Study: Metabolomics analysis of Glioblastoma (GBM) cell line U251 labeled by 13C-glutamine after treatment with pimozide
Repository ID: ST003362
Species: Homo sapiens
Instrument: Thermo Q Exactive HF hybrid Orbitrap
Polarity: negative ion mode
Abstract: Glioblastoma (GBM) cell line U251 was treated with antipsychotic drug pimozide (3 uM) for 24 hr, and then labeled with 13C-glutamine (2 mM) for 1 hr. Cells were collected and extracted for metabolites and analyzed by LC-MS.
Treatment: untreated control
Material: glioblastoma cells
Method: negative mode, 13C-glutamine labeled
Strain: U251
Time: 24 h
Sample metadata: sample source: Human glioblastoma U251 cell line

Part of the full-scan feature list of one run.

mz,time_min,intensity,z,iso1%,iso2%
385.901,1.17,9.8e5,-,-,-
622.991,1.17,8.0e5,-,-,-
176.936,1.17,7.5e5,-,-,-
405.886,1.17,4.4e5,-,-,-
252.857,1.17,2.3e5,-,-,-
259.059,1.17,1.7e5,-,-,-
503.958,1.17,5.0e5,-,-,-
196.074,1.17,1.7e5,-,-,-
389.943,1.18,1.7e5,-,-,-
580.030,1.18,5.1e5,-,-,-
205.083,1.18,3.0e5,-,-,-
601.008,1.18,1.2e6,-,-,-
274.886,1.18,8.9e5,-,-,-
165.033,1.18,3.7e5,-,-,-
702.947,1.18,3.3e5,-,-,-
424.976,1.18,3.2e5,-,-,-
226.949,1.18,3.1e5,-,-,-
137.987,1.18,2.5e5,-,-,-
138.860,1.18,1.6e5,-,-,-
644.988,1.18,1.1e6,-,-,-
194.946,1.18,6.6e5,-,-,-
172.899,1.18,1.8e5,-,-,-
680.951,1.18,1.7e5,-,-,-
170.902,1.19,4.7e5,-,-,-
392.753,1.19,3.0e5,-,-,-
685.008,1.19,3.0e5,-,-,-
98.949,1.19,3.0e5,-,-,-
224.819,1.19,2.9e5,-,-,-
149.009,1.19,6.2e5,-,-,-
152.986,1.19,5.7e5,-,-,-
216.881,1.19,4.6e5,-,-,-
133.014,1.19,4.4e5,-,-,-
646.986,1.19,4.1e5,-,-,-
706.990,1.19,3.0e5,-,-,-
390.803,1.19,2.7e5,-,-,-
332.750,1.19,1.8e5,-,-,-
460.952,1.19,1.7e5,-,-,-
332.845,1.20,4.9e5,-,-,-
704.945,1.20,1.7e5,-,-,-
402.010,1.20,1.3e6,-,-,-
234.869,1.20,7.1e5,-,-,-
176.056,1.20,4.5e5,-,-,-
568.057,1.20,2.8e5,-,-,-
645.990,1.20,2.7e5,-,-,-
158.046,1.20,2.6e5,-,-,-
377.085,1.20,9.1e5,-,-,-
200.805,1.20,8.1e5,-,-,-
386.715,1.20,7.9e5,-,-,-
330.753,1.20,6.7e5,-,-,-
344.075,1.20,5.1e5,-,-,-
366.057,1.20,4.8e5,-,-,-
459.968,1.20,3.4e5,-,-,-
268.085,1.20,2.9e5,-,-,-
260.088,1.20,2.5e5,-,-,-
392.801,1.20,1.8e5,-,-,-
98.974,1.20,1.6e5,-,-,-
172.868,1.20,1.6e5,-,-,-
175.072,1.21,5.0e5,-,-,-
350.786,1.21,2.6e5,-,-,-
332.058,1.21,8.6e5,1,17,38
296.999,1.21,3.7e5,-,-,-
274.839,1.21,6.9e5,-,-,-
491.064,1.21,3.1e5,-,-,-
500.635,1.21,2.6e5,-,-,-
228.860,1.21,2.5e5,-,-,-
248.863,1.22,7.2e5,-,-,-
390.756,1.22,6.4e5,-,-,-
340.736,1.22,3.0e5,-,-,-
328.756,1.22,1.5e6,-,-,-
247.040,1.22,5.4e5,-,-,-
502.632,1.22,4.1e5,-,-,-
460.647,1.22,2.5e5,-,-,-
128.892,1.22,2.5e5,-,-,-
384.718,1.22,8.5e5,-,-,-
332.798,1.22,7.7e5,-,-,-
386.762,1.22,4.9e5,-,-,-
352.783,1.22,2.7e5,-,-,-
275.017,1.22,1.0e6,-,-,-
388.759,1.22,8.6e5,-,-,-
444.673,1.22,5.5e5,-,-,-
334.793,1.22,3.0e5,-,-,-
171.006,1.22,2.3e5,-,-,-
213.077,1.22,2.2e5,-,-,-
410.742,1.22,1.8e5,-,-,-
187.019,1.22,1.6e5,-,-,-
236.866,1.23,4.9e5,-,-,-
344.730,1.23,4.9e5,-,-,-
170.833,1.23,4.3e5,-,-,-
402.689,1.23,3.3e5,-,-,-
130.889,1.23,2.4e5,-,-,-
121.944,1.23,4.3e5,-,-,-
282.065,1.23,3.0e5,-,-,-
185.022,1.23,6.3e5,-,-,-
342.733,1.23,5.7e5,-,-,-
222.044,1.23,5.5e5,-,-,-
442.676,1.23,4.8e5,-,-,-
168.836,1.23,2.9e5,-,-,-
346.727,1.23,2.7e5,-,-,-
135.040,1.23,2.4e5,-,-,-
250.860,1.23,8.5e5,-,-,-
